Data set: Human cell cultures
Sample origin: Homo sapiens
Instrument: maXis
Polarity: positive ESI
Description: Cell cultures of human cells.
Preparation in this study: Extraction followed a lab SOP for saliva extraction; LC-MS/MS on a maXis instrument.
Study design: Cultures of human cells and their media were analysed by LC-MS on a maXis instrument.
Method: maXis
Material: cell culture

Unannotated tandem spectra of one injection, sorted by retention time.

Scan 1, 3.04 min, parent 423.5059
98.0645:36 109.0341:18 115.0757:18 120.0876:15 136.0826:27 158.0496:18 158.0843:28 160.0445:100 172.0968:16 175.0700:15 175.0829:18 176.0964:33 182.1282:18 186.1005:32 207.1041:17 217.0660:35 220.0448:26 221.1179:59 229.0958:32 233.0189:16 236.1170:16 237.1111:17 245.1303:39 246.1272:52 247.1054:18 256.0689:50 260.0222:15 263.1427:39 271.0092:18 272.0641:16 284.0604:18 307.0479:18 353.1224:18 362.0373:15 417.4922:19 421.1859:22

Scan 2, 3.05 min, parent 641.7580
158.0801:25 160.0445:87 174.0584:58 176.0736:19 217.0639:45 222.0719:14 246.1222:26 252.1154:13 263.1512:26 264.1406:14 286.1077:17 308.0048:12 309.1333:96 310.1329:13 312.1551:23 331.1107:16 353.1187:100 353.1583:12 354.1150:12 356.1045:15 365.1728:22 375.0907:15 395.9484:16 438.2110:16 439.2126:17 456.9106:12 511.1914:13 582.2511:20 594.2336:16 597.2784:14 603.2505:17 603.9845:15 611.3036:13 625.7454:46 626.2301:20 641.7574:33

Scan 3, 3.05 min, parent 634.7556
112.0432:15 133.0881:16 147.0717:13 158.0805:14 160.0437:42 174.0550:30 186.0901:13 192.1092:19 217.0610:24 221.1247:33 239.1188:15 246.1212:15 263.1475:52 267.1174:14 273.1150:14 309.1316:31 351.1541:14 353.1191:28 354.1164:14 407.1785:15 412.1710:19 421.1669:12 439.2180:19 540.2566:11 546.2422:16 546.7360:12 547.2149:16 555.2059:12 582.2307:11 598.2323:22 625.7442:100 626.2404:65 626.7314:25 626.7812:20 627.2562:16 632.3422:13

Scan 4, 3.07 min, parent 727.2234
77.0287:5 86.0994:4 141.0477:4 159.0983:5 174.0196:5 217.0575:4 232.0219:4 241.1216:4 251.1410:5 253.1343:44 254.1336:6 271.0972:5 284.1034:4 291.0637:3 294.1816:5 309.1269:11 310.1347:4 331.1107:51 332.1132:12 353.1128:17 355.1114:4 360.1592:4 372.2077:4 375.0976:100 376.1012:25 377.0912:4 377.1175:6 466.1287:5 489.1476:4 507.1866:4 526.3409:5 540.1289:3 570.1550:5 656.1659:4 685.1948:4 699.1775:8

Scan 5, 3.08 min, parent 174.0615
100.0417:30 112.0793:20 128.0553:8 129.0599:14 157.0738:7 174.0624:100

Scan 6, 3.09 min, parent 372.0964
118.0832:10 128.0590:12 151.1098:9 159.1030:9 164.0539:19 174.0139:15 174.0287:13 174.0602:46 177.1036:16 191.0857:13 192.0341:100 193.0445:9 193.2142:4 196.0787:13 197.0338:9 210.0474:53 215.0665:13 230.8470:4 233.0564:8 247.0744:16 253.1350:15 273.0527:39 277.0547:13 290.9766:10 291.0681:55 291.1048:12 292.0705:23 292.0964:9 292.8487:3 293.0653:13 309.1375:34 310.1214:20 331.1093:27 365.0812:23

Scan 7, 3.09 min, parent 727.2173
174.0602:12 175.0612:5 217.0564:5 227.1464:4 229.1542:3 232.0326:3 235.1097:3 239.0850:3 253.0939:4 253.1310:76 254.1327:12 255.1343:5 266.0914:5 291.0726:5 303.0858:5 309.1260:9 310.1243:4 331.1075:67 332.1149:8 333.1042:3 335.2191:4 353.1123:26 354.1098:3 368.1193:5 375.1010:100 376.0943:18 391.0488:4 410.0274:6 427.1071:4 466.1323:3 470.1115:6 584.1532:4 639.2142:4 658.2014:4 662.7764:3 706.4686:7

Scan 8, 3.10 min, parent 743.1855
122.0947:10 174.0524:10 177.0971:11 181.0976:15 192.0351:10 195.1464:12 210.0498:16 250.0346:9 259.1432:10 260.1103:10 263.1325:11 273.0579:22 290.0757:10 291.0633:23 305.1145:10 353.1198:100 355.0671:13 356.1067:11 368.1382:10 378.1969:11 389.1464:13 392.0786:10 421.9685:10 425.1013:15 462.1511:12 466.1131:12 506.1059:16 508.1521:9 540.1548:22 565.1059:14 585.1492:13 655.1898:38 656.1969:10 657.1152:10 699.1926:19 700.2057:13

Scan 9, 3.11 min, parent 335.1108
91.0573:25 115.1055:4 116.0708:13 117.0941:14 118.0820:13 119.0971:10 123.0857:8 160.0559:12 176.0692:23 191.0072:5 197.0859:13 202.0328:5 203.0898:9 217.0656:100 218.0554:11 219.0658:3 220.0410:18 243.9419:9 249.2709:12 279.1560:6 283.1184:12 289.1035:6 312.9915:4 317.0984:8 317.1340:6 317.1532:7 318.1025:4 333.1255:4

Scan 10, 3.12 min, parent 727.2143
99.0553:16 139.0897:7 160.0447:16 169.1278:9 174.0557:18 177.1090:9 188.1162:10 209.1584:12 216.0649:8 217.0564:11 253.1309:63 292.0571:7 307.1114:8 309.1234:18 309.1526:11 328.7191:9 331.1115:44 332.1105:12 333.1104:9 353.1100:43 375.0972:100 377.0966:13 392.0217:9 395.2410:11 454.9502:8 465.1961:8 488.9575:8 507.1547:14 548.0212:9 548.1665:8 570.1525:9 608.0557:7 664.6896:7 685.1801:7 721.3983:14 725.2253:7

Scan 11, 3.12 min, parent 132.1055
86.0971:100 89.0421:100 120.0252:60

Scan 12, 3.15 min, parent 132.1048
86.0973:21 97.0155:13 101.0171:15 110.0203:10 111.0242:45 112.0188:14 113.0634:11 113.9648:9 114.9544:3 132.1025:100

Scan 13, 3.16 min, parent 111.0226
88.0243:81 96.0112:65 97.0328:100 97.1001:12 98.0096:50 99.0157:75

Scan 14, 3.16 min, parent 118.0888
117.0909:51 118.0849:100

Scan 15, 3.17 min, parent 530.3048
116.0745:29 120.0802:29 155.0857:27 209.9245:3 226.9790:12 229.1567:100 230.1555:16 274.1434:6 276.0388:13 284.1441:18 331.8303:18 376.2128:14 390.0773:12 418.9773:20 459.2883:20 486.1716:10 513.8574:10 530.3046:46

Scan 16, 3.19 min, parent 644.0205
157.0934:24 175.0660:17 203.1282:35 204.0959:19 230.0214:20 238.0420:22 274.0822:20 289.0930:16 293.7463:19 323.1689:19 331.1515:5 365.7757:16 393.0665:16 422.0288:6 442.8550:5 466.9295:16 485.0421:22 504.7295:15 508.9480:15 526.8799:13 552.1116:13 559.0717:12 562.9199:20 563.7057:14 563.9666:12 566.2193:19 587.0676:34 604.5470:22 610.9120:17 637.2524:21 642.2404:25 644.0142:100

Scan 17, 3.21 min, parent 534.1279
208.0538:13 225.0524:6 233.0764:7 237.0376:13 243.0834:12 255.0836:17 261.0232:32 279.0960:4 285.0978:18 293.1175:8 318.0614:9 326.1015:10 343.7965:9 349.1118:10 361.1169:6 365.1218:11 373.1370:6 382.8333:13 389.1425:12 390.1272:7 394.0686:10 404.7952:13 436.1518:11 451.8843:6 488.1139:45 489.1233:6 490.1299:6 490.2654:5 491.1131:10 492.9903:6 534.1219:100

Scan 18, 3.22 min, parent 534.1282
142.9323:9 157.1342:6 167.0561:6 181.0634:7 185.0550:7 229.1081:8 256.0875:8 261.0195:27 262.0320:4 283.0891:7 285.0992:5 290.1264:8 300.1036:5 313.0873:4 333.9799:10 349.1123:9 361.2356:7 373.1228:7 382.2256:4 388.1496:5 391.1357:8 443.0988:7 454.1656:5 455.1537:5 471.0791:5 474.1096:9 483.7904:14 488.1258:21 489.0971:13 490.1450:7 491.1344:5 492.0840:5 498.9000:12 529.1965:10 531.2606:7 534.1209:100

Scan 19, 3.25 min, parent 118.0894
117.0946:25 118.0575:9 118.0876:100 118.1239:17

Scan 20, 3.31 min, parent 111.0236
88.0738:23 92.0001:35 96.0082:100 99.9095:26

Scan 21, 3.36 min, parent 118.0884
91.6943:6 118.0870:100

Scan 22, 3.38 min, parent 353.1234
114.9803:27 128.0573:28 136.0815:22 153.0029:26 160.0441:37 161.0485:20 162.8561:24 171.9571:19 174.0585:69 177.1024:24 190.0659:23 193.0635:11 228.0917:17 257.0924:21 261.0240:73 263.0486:28 269.8016:15 273.0908:50 274.1012:35 297.8509:13 304.9946:15 307.7786:15 309.1316:100 310.1270:49 335.0948:24

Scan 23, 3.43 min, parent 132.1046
86.0982:44 87.1070:10 113.9666:7 115.9649:8 132.1021:100

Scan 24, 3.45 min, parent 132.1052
86.0951:20 87.0948:11 92.0081:12 99.0861:10 100.0627:3 109.0178:10 110.0094:10 113.9706:7 120.0218:9 132.1035:100

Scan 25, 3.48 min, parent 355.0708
154.0040:16 160.0396:34 160.0511:29 169.0663:28 174.0551:20 174.0708:17 176.0658:24 179.0921:22 184.9563:17 193.0839:22 202.0256:22 217.0681:17 223.1109:15 226.0830:11 234.8397:20 245.0898:31 255.0866:26 256.0832:9 256.9696:10 257.0958:29 258.1146:18 261.0250:68 262.0198:20 263.2016:18 273.0943:100 274.0662:22 274.0951:64 275.0620:34 275.1126:32 309.1210:20 309.1491:17 310.1264:19 336.2286:21 351.3855:38 353.1118:32 353.3048:10

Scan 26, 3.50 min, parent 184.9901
84.9620:46 98.9618:32 109.0662:27 114.9565:46 115.9708:34 116.9748:50 130.0464:34 130.9515:34 132.9742:27 139.9989:13 143.9639:23 145.1038:21 161.9679:100 162.0559:10 162.9754:9 163.1166:23 163.9621:30 167.1055:24 179.9850:71 181.1273:58 181.9732:31

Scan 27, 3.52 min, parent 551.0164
133.9762:61 229.9230:36 232.9257:49 257.8654:7 265.0643:18 295.9067:18 305.1656:15 337.0240:22 340.8377:21 342.9625:19 351.1964:35 353.2033:28 371.0046:32 385.4602:41 419.1765:13 434.1089:36 454.7770:24 454.9781:24 471.9784:17 481.0000:33 487.1586:25 490.6935:25 497.6745:24 513.6080:6 527.9849:39 528.9875:35 529.9447:36 537.0033:100 539.9949:20 541.0022:25

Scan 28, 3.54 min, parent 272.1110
117.9625:18 156.0105:10 184.9035:18 204.8679:11 226.0722:12 231.9516:15 247.9651:16 255.0922:11 272.1081:100

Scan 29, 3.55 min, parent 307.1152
115.0699:5 128.0572:39 140.0666:8 143.0631:30 160.0378:26 171.0460:25 172.0477:100 175.1374:19 176.0962:27 188.0912:47 189.0684:36 202.1068:26 236.0394:45 241.0454:20 246.8410:34 263.1313:41 273.1917:16 290.1063:22 307.1174:88

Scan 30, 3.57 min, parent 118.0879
116.4420:17 118.0874:100

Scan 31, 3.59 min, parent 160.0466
90.9485:46 97.9818:40 114.0403:100 114.0926:40

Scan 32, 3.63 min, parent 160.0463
87.0273:6 114.0389:27 114.9562:12 118.9428:16 133.9772:18 135.9680:13 146.9641:19 160.0449:100

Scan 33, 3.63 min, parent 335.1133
111.0456:7 116.0739:6 117.0755:7 160.0397:7 169.0672:9 169.0978:8 175.0959:9 195.0720:5 217.0639:54 218.0706:8 219.0654:7 220.0438:23 262.1211:10 271.0770:5 289.1082:6 289.1195:7 311.9742:7 318.2029:6 335.1093:100

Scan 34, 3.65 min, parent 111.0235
79.0209:38 82.0244:27 88.0069:36 88.0220:73 91.0098:38 97.0136:32 97.0319:100 99.0156:39 100.0327:42

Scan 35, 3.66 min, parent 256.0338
119.9210:37 128.9473:44 131.9762:91 146.9585:18 148.9598:82 156.8922:50 156.9883:34 159.9639:35 174.0139:74 174.1084:84 177.1243:46 181.0736:56 183.0214:68 197.0093:41 200.8680:44 203.0408:63 204.9891:52 209.0936:25 213.9209:44 223.0704:79 225.0545:49 231.9262:51 233.9026:76 237.1476:73 243.0168:94 244.0105:69 245.0208:25 246.0127:100 254.0654:11

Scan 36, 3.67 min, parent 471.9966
107.0909:36 202.0693:28 213.0501:38 216.0994:19 232.0069:12 235.0096:24 244.0863:42 255.0806:39 263.9919:19 272.0796:20 273.0851:63 275.0925:19 289.0113:16 289.0857:30 289.9979:23 316.0171:17 316.1906:12 317.0117:21 332.0044:26 334.0283:22 355.0637:19 357.0154:21 375.1248:22 380.0407:16 389.0504:15 390.0374:29 392.0595:58 393.0488:21 393.2073:36 417.6854:41 434.4265:41 441.4937:25 443.9892:14 450.0460:22 453.6843:38 471.9919:100

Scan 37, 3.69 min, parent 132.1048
86.1020:38 100.0144:21 101.0071:26 113.9672:14 114.9425:18 115.9675:20 132.1045:100

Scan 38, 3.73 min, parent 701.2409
160.0432:28 161.0464:3 176.0706:6 208.0971:5 217.0648:9 220.0431:4 335.1052:15 336.1083:3 367.1315:100 368.1348:18 369.1312:6

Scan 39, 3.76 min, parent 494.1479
160.0433:100 161.0521:8 201.1206:9 236.0047:7 257.0959:6 261.0317:6 271.1027:7 273.0527:5 284.1805:7 285.1046:3 300.0206:8 334.9901:7 335.9844:7 342.0117:5 344.0217:6 355.0712:9 357.0876:8 365.1996:4 372.9726:5 386.1277:5 416.2554:5 437.9768:11 442.4876:8 443.9880:8 455.4845:5 456.9876:6

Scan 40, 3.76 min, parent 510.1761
98.0273:13 114.0418:22 160.0402:15 174.0486:17 176.0409:10 176.0694:100 177.0721:17 188.9864:11 195.1081:20 261.0213:12 262.9907:15 273.0982:10 305.1843:10 311.0381:12 318.0359:5 319.0441:16 333.0480:19 343.0289:17 346.0118:13 349.0150:13 355.0663:40 365.0854:18 386.2227:18 393.9195:19 407.9159:15 416.9510:9 429.0345:10 434.0384:10 447.0419:14 454.0017:10 498.4796:27 498.5070:20 508.2670:7
